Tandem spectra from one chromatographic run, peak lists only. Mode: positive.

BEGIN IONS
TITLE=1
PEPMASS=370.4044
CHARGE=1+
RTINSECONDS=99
72.995 6
91.076 5
149.022 78
150.026 43
167.083 69
168.010 46
280.985 6
282.039 24
282.967 7
283.960 5
298.832 32
300.036 100
327.834 7
328.164 6
END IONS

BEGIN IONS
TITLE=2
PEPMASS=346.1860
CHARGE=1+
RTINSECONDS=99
54.952 17
98.982 100
108.099 88
114.951 17
141.924 19
204.182 22
222.029 24
223.039 26
257.172 30
267.108 18
299.989 24
318.155 55
328.196 24
329.083 24
END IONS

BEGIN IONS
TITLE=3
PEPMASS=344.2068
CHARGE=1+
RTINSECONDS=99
67.031 31
84.929 45
89.071 66
91.053 99
99.021 39
105.997 33
139.037 36
163.020 48
199.010 35
203.211 39
291.217 77
326.063 52
326.954 100
327.370 60
END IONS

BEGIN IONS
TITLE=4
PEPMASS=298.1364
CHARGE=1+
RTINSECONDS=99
56.992 10
69.066 10
73.059 38
86.937 16
91.047 21
92.884 18
98.072 10
99.006 56
226.008 42
227.060 65
227.965 100
228.834 12
229.954 31
283.846 15
END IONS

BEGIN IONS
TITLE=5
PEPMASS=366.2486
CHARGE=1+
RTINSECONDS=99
56.966 100
58.926 51
101.030 81
108.089 15
114.980 14
148.890 11
150.016 18
156.954 16
184.109 10
202.915 12
289.060 10
348.197 11
349.300 10
351.065 9
END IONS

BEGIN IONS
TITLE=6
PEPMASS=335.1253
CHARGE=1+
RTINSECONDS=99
85.118 31
91.021 8
93.041 9
109.112 8
120.955 19
123.152 11
149.054 100
159.114 8
164.862 6
178.969 6
237.163 6
241.015 9
253.127 7
299.281 6
END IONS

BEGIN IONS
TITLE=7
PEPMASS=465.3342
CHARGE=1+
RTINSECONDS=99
72.986 18
91.020 30
154.928 19
224.167 22
277.933 19
344.124 50
360.031 42
360.847 21
362.079 90
373.365 26
429.268 20
432.075 100
432.404 35
448.501 22
END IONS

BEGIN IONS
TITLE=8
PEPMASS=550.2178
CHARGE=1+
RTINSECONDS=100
148.974 30
221.093 92
222.163 63
223.063 81
224.099 51
225.130 44
227.053 57
238.895 75
239.973 100
240.906 44
241.982 70
300.238 41
302.012 51
372.089 51
END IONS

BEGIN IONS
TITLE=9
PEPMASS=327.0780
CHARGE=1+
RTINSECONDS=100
56.920 4
72.935 9
90.949 8
94.991 4
98.883 22
152.964 5
221.100 78
224.979 33
226.992 6
229.033 3
230.048 4
233.847 6
239.033 100
247.292 5
END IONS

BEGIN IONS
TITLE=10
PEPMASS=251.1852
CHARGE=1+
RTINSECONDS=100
56.993 56
58.930 100
59.974 43
99.048 22
100.856 19
132.961 15
148.929 21
150.018 26
170.086 17
193.132 16
195.998 41
224.029 19
228.962 22
235.248 84
END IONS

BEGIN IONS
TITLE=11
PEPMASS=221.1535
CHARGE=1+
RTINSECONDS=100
56.941 4
72.949 28
75.017 11
91.057 25
92.968 12
95.001 5
107.058 3
121.026 5
125.098 4
148.882 100
177.065 12
205.036 3
208.882 10
END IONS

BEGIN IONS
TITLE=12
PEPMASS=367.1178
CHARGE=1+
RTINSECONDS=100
58.960 28
71.013 10
85.017 21
100.880 6
109.118 11
111.148 10
154.949 7
221.024 6
226.092 35
231.217 9
244.007 100
261.714 8
269.093 6
279.113 9
END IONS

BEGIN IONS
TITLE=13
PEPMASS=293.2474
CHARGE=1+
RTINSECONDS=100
56.964 12
58.971 16
68.966 5
70.974 8
101.019 100
111.066 6
121.105 6
123.048 17
148.927 22
173.071 5
191.149 5
232.880 5
237.178 13
275.152 6
END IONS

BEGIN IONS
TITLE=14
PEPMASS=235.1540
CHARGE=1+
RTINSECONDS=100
56.954 100
81.095 4
95.105 8
101.012 6
106.955 3
109.094 4
123.090 5
133.163 4
147.184 4
161.025 5
174.067 4
174.857 4
179.087 89
217.067 5
END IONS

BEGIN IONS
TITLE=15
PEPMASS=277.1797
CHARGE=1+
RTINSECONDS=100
59.987 100
73.088 8
109.092 16
133.128 10
137.166 12
148.047 8
149.134 10
158.078 10
158.880 9
162.841 7
183.906 7
219.147 17
236.117 41
259.996 26
END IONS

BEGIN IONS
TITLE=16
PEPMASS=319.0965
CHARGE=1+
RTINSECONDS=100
57.004 10
68.961 9
75.034 22
97.095 16
99.000 100
104.992 23
121.014 28
153.072 11
159.100 23
189.152 11
225.053 22
273.098 11
301.023 17
302.123 9
END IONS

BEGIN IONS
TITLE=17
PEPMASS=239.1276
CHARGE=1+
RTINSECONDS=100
54.905 36
56.909 78
68.968 54
80.965 39
83.005 51
105.057 30
111.037 29
120.946 27
123.157 27
135.103 33
156.879 28
197.019 100
213.116 38
223.059 56
END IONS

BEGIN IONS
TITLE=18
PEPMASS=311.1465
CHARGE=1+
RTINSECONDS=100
57.017 6
72.998 18
91.013 19
221.100 79
225.013 37
227.046 6
239.062 100
END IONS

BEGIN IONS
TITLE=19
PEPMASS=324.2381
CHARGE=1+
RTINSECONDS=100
56.969 50
58.977 100
87.118 52
101.085 95
115.086 71
121.078 22
123.094 29
134.112 21
187.012 22
214.072 21
226.145 22
240.099 33
268.184 29
296.019 27
END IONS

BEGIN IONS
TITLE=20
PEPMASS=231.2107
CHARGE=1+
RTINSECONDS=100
54.936 51
56.952 56
70.938 47
92.871 45
100.997 63
111.073 59
119.066 100
157.036 49
161.123 42
171.120 56
184.994 69
188.891 58
203.013 80
213.042 56
END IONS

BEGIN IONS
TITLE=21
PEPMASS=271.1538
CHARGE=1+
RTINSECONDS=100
54.938 47
56.981 79
68.950 40
70.996 62
80.941 32
83.035 34
95.133 58
97.109 37
123.001 51
129.950 42
135.171 38
142.090 100
229.153 33
253.126 32
END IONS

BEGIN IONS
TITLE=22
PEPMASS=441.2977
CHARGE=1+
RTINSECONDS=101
98.996 100
180.998 4
315.191 4
352.034 34
END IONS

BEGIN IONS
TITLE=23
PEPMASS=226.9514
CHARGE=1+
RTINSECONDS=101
54.927 100
72.958 23
83.074 52
107.098 4
121.109 4
123.007 5
209.169 10
END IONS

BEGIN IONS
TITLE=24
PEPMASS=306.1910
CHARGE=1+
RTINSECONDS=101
57.031 13
72.985 15
89.084 7
95.061 7
98.941 100
113.037 7
123.963 8
137.058 6
163.807 5
164.188 10
165.058 7
192.987 12
208.023 6
234.977 8
END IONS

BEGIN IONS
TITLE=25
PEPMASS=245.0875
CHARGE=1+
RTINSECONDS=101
55.020 41
83.062 34
99.089 54
133.111 26
144.922 79
157.031 24
160.869 59
162.933 83
189.127 27
204.045 100
216.974 44
219.019 21
221.999 62
227.103 36
END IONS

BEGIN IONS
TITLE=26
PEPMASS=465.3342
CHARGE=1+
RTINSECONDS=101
134.955 96
178.835 55
179.206 70
286.802 57
343.228 56
360.710 43
361.045 44
361.785 74
362.659 100
363.198 90
433.081 93
447.985 47
448.420 59
449.272 46
END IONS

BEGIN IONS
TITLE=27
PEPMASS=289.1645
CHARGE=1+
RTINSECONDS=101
56.996 14
69.009 13
99.019 100
107.107 17
109.056 18
121.030 21
158.948 14
163.020 14
175.179 14
215.028 18
229.005 38
231.237 13
243.268 19
261.176 20
END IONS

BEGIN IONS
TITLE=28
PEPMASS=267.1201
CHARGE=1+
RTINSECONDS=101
56.890 100
69.092 32
70.901 38
84.991 40
95.115 32
96.942 65
98.941 46
109.054 41
118.987 30
121.146 30
123.005 33
151.049 34
179.133 31
249.088 96
END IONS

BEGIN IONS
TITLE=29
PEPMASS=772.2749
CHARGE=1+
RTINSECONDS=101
148.934 38
166.878 26
183.901 33
221.029 100
222.051 40
222.918 33
225.123 64
226.991 28
239.201 33
295.296 28
532.288 55
617.250 25
696.296 26
755.056 26
END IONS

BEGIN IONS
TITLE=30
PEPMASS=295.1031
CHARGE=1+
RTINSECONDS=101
54.933 27
56.926 14
73.020 17
74.069 18
91.051 29
97.068 18
99.102 15
225.922 31
226.249 28
227.135 61
228.069 100
230.029 16
283.880 37
284.215 20
END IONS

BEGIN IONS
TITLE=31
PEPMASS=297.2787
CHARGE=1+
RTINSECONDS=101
54.978 17
57.085 12
73.031 26
75.030 9
81.039 12
91.016 28
95.104 8
97.075 7
224.983 37
226.059 19
227.097 100
229.095 15
281.080 10
283.134 8
END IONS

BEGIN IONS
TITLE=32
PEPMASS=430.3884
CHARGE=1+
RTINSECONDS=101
72.958 20
84.989 11
91.091 11
99.005 21
129.065 10
133.049 11
139.057 14
202.799 12
203.171 19
204.097 19
204.990 13
340.953 10
358.838 28
359.933 100
END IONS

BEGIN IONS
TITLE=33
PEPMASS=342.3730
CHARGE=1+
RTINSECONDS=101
54.909 18
56.959 45
71.081 43
72.953 50
83.106 28
84.979 39
91.013 25
91.937 17
99.030 100
100.073 61
108.871 19
161.915 15
165.077 15
258.934 16
END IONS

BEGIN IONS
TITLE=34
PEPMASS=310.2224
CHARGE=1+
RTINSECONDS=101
56.969 22
58.991 98
60.013 20
90.998 8
100.931 100
117.109 6
123.116 15
124.163 9
124.958 12
151.109 6
176.064 8
181.038 8
265.006 7
292.068 9
END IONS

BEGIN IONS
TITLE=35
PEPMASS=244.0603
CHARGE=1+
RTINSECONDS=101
54.959 67
72.925 22
83.099 100
85.025 10
111.885 8
129.996 4
131.962 7
157.926 8
159.956 27
180.162 7
213.878 4
215.996 15
226.054 8
233.867 3
END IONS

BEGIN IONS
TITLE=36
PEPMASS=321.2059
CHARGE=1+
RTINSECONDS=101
68.974 12
71.074 7
74.993 11
98.962 100
119.080 12
120.967 24
135.025 16
149.023 12
165.075 12
179.210 8
205.103 8
227.107 13
279.291 8
293.033 8
END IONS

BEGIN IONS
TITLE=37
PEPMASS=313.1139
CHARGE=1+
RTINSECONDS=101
54.933 74
57.033 5
78.970 4
81.056 39
91.030 100
92.074 57
99.050 11
149.001 35
150.013 33
153.029 5
225.147 83
225.988 6
END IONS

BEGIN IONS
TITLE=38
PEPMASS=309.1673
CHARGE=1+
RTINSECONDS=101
57.017 14
59.022 100
109.039 6
113.063 4
117.099 10
122.956 12
273.164 3
291.285 4
END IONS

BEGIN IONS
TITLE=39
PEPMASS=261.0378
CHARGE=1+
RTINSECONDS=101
56.985 59
81.013 28
111.124 28
113.004 57
113.980 27
119.030 32
127.060 35
148.949 51
158.932 29
159.854 46
173.086 25
205.090 30
215.826 36
219.087 100
END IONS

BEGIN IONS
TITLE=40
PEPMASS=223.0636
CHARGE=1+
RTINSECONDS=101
54.935 100
57.019 4
69.022 4
78.991 11
81.031 33
95.051 4
99.089 4
105.024 25
147.084 4
END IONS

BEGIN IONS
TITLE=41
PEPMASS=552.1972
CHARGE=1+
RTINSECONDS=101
166.934 24
220.992 75
222.128 24
223.063 47
225.007 47
227.019 49
239.046 100
240.047 38
240.917 33
241.238 28
295.054 26
299.059 37
300.989 29
371.098 43
END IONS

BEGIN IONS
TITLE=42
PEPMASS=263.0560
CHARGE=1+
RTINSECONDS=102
57.024 53
95.067 91
105.061 51
108.986 97
113.024 53
144.913 78
160.943 80
163.014 72
187.174 51
217.134 85
218.040 60
218.907 100
220.972 54
245.086 94
END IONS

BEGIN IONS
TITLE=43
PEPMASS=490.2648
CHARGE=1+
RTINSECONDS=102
86.956 6
91.062 7
98.997 100
149.084 7
170.002 9
190.958 7
290.845 10
312.251 6
312.971 7
313.309 10
348.823 17
402.018 7
419.928 11
471.999 10
END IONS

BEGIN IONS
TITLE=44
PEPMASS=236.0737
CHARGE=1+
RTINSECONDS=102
56.911 72
57.984 28
76.917 8
80.945 7
95.035 57
103.971 21
105.021 19
140.966 72
143.037 9
178.848 10
179.184 17
180.008 87
217.995 8
218.955 100
END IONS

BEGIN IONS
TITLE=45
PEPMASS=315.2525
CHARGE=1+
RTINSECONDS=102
55.955 25
56.988 28
81.094 34
82.005 21
91.036 47
92.996 19
97.030 25
121.034 34
139.088 75
148.899 48
185.157 37
202.989 56
224.924 20
226.176 100
END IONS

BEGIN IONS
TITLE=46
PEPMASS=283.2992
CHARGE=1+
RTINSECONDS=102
54.963 10
88.083 38
142.040 100
END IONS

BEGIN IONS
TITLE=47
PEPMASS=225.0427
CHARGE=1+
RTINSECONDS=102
54.936 100
73.021 20
209.186 5
END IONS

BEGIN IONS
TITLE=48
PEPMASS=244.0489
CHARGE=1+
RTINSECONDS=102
54.918 66
73.039 22
83.109 100
85.005 8
96.951 3
111.987 7
130.051 3
131.969 5
157.968 9
159.974 28
188.026 6
216.031 16
226.132 8
234.119 4
END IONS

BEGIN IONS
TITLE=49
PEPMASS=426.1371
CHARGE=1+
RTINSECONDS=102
86.112 7
99.134 8
101.014 47
209.247 17
228.984 100
268.189 12
270.816 32
271.143 34
288.863 6
329.819 9
348.795 7
349.177 23
368.280 7
409.302 8
END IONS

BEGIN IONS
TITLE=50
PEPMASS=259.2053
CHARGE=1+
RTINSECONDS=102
54.979 33
56.946 40
86.067 29
111.062 40
129.066 53
157.011 29
158.949 89
166.966 37
185.087 36
196.994 35
203.125 29
212.928 30
214.875 100
241.099 54
END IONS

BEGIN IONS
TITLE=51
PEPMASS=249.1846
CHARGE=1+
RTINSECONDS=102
56.992 23
57.948 14
58.942 29
78.957 14
81.069 75
98.979 22
101.050 22
105.002 25
110.972 16
162.196 37
180.120 15
193.893 26
222.144 52
232.000 100
END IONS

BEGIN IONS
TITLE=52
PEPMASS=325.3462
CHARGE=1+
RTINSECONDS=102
56.934 100
68.943 27
71.033 25
82.955 65
85.034 43
86.047 80
95.029 25
96.967 34
109.017 26
110.921 45
169.162 29
265.003 29
289.019 46
307.245 51
END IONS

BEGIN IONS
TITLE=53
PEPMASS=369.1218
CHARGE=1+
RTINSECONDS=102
71.044 26
72.991 69
73.992 31
90.998 77
92.080 24
101.037 41
111.000 57
129.062 65
147.092 27
149.062 25
284.921 27
285.959 100
302.002 33
356.062 51
END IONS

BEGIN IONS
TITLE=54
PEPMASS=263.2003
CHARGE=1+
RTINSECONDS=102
56.985 58
81.076 39
95.122 45
113.153 54
121.056 46
144.930 57
149.031 54
162.957 100
175.211 28
203.077 76
207.054 47
219.132 37
221.192 47
244.944 70
END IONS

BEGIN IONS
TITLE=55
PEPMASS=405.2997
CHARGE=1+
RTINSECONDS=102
56.954 31
71.077 20
149.043 49
222.171 20
224.128 30
225.097 51
226.031 100
227.009 80
228.045 57
239.858 20
241.075 23
298.120 26
302.049 44
316.240 18
END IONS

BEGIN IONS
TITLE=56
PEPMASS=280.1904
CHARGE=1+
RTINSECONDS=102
56.917 11
57.993 8
58.951 5
59.982 4
86.978 9
100.995 8
110.894 4
120.970 3
148.996 99
149.941 100
165.009 3
168.085 3
207.086 17
234.155 3
END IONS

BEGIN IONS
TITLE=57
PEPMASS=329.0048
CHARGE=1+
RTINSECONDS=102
90.995 100
98.933 52
121.025 8
149.032 59
182.951 7
201.085 10
209.254 7
223.083 16
227.123 7
240.990 17
256.171 7
267.166 6
277.133 10
313.151 9
END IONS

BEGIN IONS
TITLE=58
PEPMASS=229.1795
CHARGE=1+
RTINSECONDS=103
69.048 14
83.055 3
88.110 4
100.033 100
108.036 15
114.107 13
115.074 7
150.989 4
END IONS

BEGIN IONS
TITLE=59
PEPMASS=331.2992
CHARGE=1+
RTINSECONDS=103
57.015 7
72.961 9
83.053 7
90.959 15
98.976 100
108.081 38
116.938 9
149.027 8
203.159 7
228.991 19
268.293 7
271.011 14
289.010 6
313.293 7
END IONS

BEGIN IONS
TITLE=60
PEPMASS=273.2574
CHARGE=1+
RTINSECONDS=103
57.007 29
69.025 33
81.075 21
83.067 19
95.106 24
107.106 20
109.034 31
110.999 32
123.079 18
149.145 29
199.106 18
214.906 27
245.137 19
255.214 100
END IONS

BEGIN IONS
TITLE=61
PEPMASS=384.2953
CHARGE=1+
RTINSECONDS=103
56.967 40
58.896 100
82.981 13
101.067 12
117.029 36
175.071 18
193.113 23
202.199 17
211.910 13
234.898 13
250.950 13
262.939 30
327.143 13
366.089 16
END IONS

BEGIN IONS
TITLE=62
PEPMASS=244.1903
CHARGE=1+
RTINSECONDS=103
54.948 32
56.901 17
83.973 21
98.938 38
121.029 17
144.998 69
160.914 61
162.927 100
189.095 19
204.137 68
217.038 84
218.744 18
221.937 63
227.158 20
END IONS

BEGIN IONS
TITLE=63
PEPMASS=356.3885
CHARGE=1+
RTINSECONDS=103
56.941 36
58.949 11
71.040 14
72.913 54
73.938 19
90.981 48
92.067 21
161.155 11
219.262 7
249.255 19
252.968 11
269.144 12
284.892 23
286.083 100
END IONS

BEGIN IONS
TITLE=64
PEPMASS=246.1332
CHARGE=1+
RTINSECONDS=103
54.994 29
57.932 13
68.953 70
83.118 19
97.041 32
101.062 11
110.981 28
113.997 12
115.127 100
147.020 19
158.045 13
159.905 14
161.878 53
218.092 21
END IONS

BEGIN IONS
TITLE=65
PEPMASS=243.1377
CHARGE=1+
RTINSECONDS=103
55.010 100
56.999 65
57.889 28
81.103 28
82.955 32
95.103 37
113.073 47
118.944 34
123.039 33
144.949 28
173.068 35
187.118 36
197.099 29
201.986 56
END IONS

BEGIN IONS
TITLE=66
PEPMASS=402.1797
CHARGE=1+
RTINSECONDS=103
98.993 82
99.960 35
148.966 27
167.028 22
220.899 33
222.021 60
225.079 93
226.011 100
239.070 55
240.041 78
295.060 28
296.136 98
299.797 22
300.132 26
END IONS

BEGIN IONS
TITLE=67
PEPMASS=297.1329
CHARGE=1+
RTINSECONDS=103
54.974 21
56.967 11
68.992 8
71.094 7
73.011 25
81.060 13
90.992 21
94.975 6
225.035 33
226.009 20
227.041 100
229.053 12
281.027 10
282.950 17
END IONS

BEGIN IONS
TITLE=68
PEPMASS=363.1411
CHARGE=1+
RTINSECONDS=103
57.075 31
99.064 4
109.094 4
148.947 100
158.958 4
165.049 4
167.104 4
175.042 3
250.857 4
251.196 3
345.275 4
END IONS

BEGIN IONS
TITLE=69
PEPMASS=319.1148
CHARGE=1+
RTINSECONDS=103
68.965 9
75.021 12
95.030 7
98.938 100
105.020 6
113.092 8
121.084 17
149.008 7
177.108 7
225.217 27
245.105 10
259.200 10
299.910 7
301.023 6
END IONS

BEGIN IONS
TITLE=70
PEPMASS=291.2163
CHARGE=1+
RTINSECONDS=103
56.974 47
58.925 36
95.023 19
105.063 39
120.988 100
123.127 25
125.143 15
149.030 19
159.057 16
197.195 22
212.929 15
217.063 15
245.101 17
273.112 20
END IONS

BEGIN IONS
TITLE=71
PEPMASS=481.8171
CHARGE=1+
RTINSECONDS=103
181.944 16
213.881 17
283.701 20
347.814 24
370.821 19
371.656 27
382.896 17
383.744 15
396.709 15
407.494 42
407.842 100
426.090 37
445.856 18
462.949 18
END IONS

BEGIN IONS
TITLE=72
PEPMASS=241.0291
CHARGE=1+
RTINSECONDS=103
56.911 37
81.111 18
83.009 26
86.079 67
88.062 31
93.102 18
126.119 60
157.910 85
159.838 39
164.958 21
175.978 23
199.924 24
214.054 36
216.037 100
END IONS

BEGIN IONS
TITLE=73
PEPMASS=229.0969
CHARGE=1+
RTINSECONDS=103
54.935 12
56.961 5
69.071 23
81.029 3
82.998 7
88.090 8
95.072 7
100.072 100
105.023 4
108.129 37
114.100 12
115.077 12
151.001 8
183.101 5
END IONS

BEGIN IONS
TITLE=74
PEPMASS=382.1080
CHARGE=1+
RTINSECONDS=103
64.980 10
82.985 13
101.094 29
115.016 14
164.127 35
184.136 14
197.172 22
209.033 13
241.016 100
252.226 11
259.101 14
269.938 11
322.140 26
364.216 10
END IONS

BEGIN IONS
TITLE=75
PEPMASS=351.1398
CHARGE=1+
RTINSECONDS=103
59.026 19
101.033 100
109.020 25
123.149 12
133.075 17
143.110 12
205.207 12
210.009 18
227.935 39
234.901 13
249.006 16
293.286 12
307.163 12
333.166 12
END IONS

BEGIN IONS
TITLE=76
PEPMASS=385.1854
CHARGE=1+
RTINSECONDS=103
73.055 25
91.081 24
148.942 25
149.967 18
167.000 25
221.031 30
222.041 42
225.029 98
226.068 100
227.096 19
238.972 40
239.997 56
296.142 22
300.121 39
END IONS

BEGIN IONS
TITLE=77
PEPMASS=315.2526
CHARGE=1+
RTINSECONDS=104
54.919 100
56.952 100
81.114 33
97.047 32
98.929 37
140.029 47
148.948 52
157.178 30
203.086 56
204.229 83
225.758 30
227.098 59
228.109 35
257.214 32
END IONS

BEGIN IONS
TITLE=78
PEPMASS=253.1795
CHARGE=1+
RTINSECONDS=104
83.940 40
88.081 50
90.921 42
95.010 100
98.953 66
105.029 42
109.110 48
110.011 43
161.148 97
196.971 44
209.941 78
230.045 72
236.185 94
236.885 43
END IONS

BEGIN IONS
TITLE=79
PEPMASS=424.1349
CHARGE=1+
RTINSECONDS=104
69.032 50
71.071 45
95.041 30
99.083 100
100.024 60
127.028 29
220.959 43
251.003 35
270.914 25
275.252 27
301.865 44
365.250 39
388.471 30
407.352 40
END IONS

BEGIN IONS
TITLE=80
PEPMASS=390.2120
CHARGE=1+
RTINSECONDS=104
87.057 18
124.924 19
147.000 22
199.976 18
201.988 18
226.985 28
299.816 20
302.091 21
329.887 16
355.113 100
357.113 30
361.781 24
372.345 24
373.200 39
END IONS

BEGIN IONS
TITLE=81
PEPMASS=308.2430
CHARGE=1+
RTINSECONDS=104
57.031 21
58.887 28
73.041 18
101.020 100
120.972 59
121.890 39
133.150 20
151.097 14
175.136 16
212.989 17
213.992 17
244.142 12
249.177 17
289.977 10
END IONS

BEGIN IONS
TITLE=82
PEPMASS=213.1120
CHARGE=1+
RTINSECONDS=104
55.062 15
56.969 39
69.004 13
71.989 12
76.946 28
85.989 14
88.020 25
92.926 11
94.992 100
97.086 15
140.133 11
140.896 76
157.883 23
186.115 33
END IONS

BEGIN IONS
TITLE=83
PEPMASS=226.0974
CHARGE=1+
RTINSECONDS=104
55.025 100
69.055 5
72.930 17
83.090 49
95.063 4
107.016 3
121.026 4
123.062 5
149.094 3
209.141 9
END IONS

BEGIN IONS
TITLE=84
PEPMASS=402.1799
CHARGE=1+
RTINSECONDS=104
71.000 31
85.052 30
148.987 40
222.840 35
225.054 50
227.027 100
228.091 63
239.114 41
239.955 31
241.077 35
296.892 29
298.138 65
302.020 32
387.249 37
END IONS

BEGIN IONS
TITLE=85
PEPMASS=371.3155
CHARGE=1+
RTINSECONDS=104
72.933 100
91.012 74
102.048 24
111.035 41
129.128 33
147.078 27
149.041 21
150.972 26
169.068 25
284.788 48
286.805 63
287.168 41
355.143 41
357.072 60
END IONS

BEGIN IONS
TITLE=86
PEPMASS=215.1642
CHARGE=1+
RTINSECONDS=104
54.941 26
57.014 14
69.014 13
100.069 33
109.086 12
110.977 13
121.023 100
123.146 17
127.057 20
128.131 18
131.103 14
145.003 14
173.100 12
179.995 23
END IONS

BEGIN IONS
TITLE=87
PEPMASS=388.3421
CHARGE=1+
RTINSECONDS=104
56.985 12
71.068 10
73.019 10
91.000 6
101.037 29
111.101 49
129.043 100
146.944 56
223.079 9
227.067 16
227.967 18
241.160 15
299.156 8
302.047 9
END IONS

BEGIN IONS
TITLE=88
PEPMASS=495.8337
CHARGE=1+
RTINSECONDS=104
90.949 19
192.813 13
339.083 13
342.036 14
344.782 16
349.951 22
371.405 23
417.143 40
433.376 12
441.079 12
467.050 16
478.283 21
478.798 100
479.233 21
END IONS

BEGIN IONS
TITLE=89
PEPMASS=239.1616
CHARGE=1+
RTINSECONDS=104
56.897 15
58.928 9
73.016 27
74.066 13
89.074 27
90.993 27
103.133 15
107.065 17
123.018 13
133.134 9
141.976 9
158.020 10
195.207 13
222.054 100
END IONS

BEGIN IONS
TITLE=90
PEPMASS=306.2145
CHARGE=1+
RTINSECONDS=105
58.925 22
72.994 18
99.051 15
101.091 100
120.967 16
121.986 17
128.893 7
133.047 11
171.184 13
177.100 8
185.138 14
249.033 11
262.204 10
290.088 10
END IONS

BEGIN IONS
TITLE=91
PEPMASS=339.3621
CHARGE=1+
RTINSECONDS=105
56.955 94
69.062 30
70.989 81
81.091 48
83.022 43
97.041 70
110.993 100
137.121 32
142.992 34
193.130 39
198.968 35
227.266 32
245.078 64
303.047 48
END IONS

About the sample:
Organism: Homo sapiens
Mass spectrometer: Orbitrap Eclipse
Study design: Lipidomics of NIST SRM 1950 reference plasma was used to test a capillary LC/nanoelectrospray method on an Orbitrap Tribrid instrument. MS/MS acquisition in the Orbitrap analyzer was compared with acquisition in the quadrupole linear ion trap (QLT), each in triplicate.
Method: MS/MS in quadrupole linear ion trap
Material: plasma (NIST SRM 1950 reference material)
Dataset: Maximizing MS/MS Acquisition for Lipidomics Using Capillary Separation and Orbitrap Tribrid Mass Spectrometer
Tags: lipidomics, nanoLC, tribrid instrument
Accession: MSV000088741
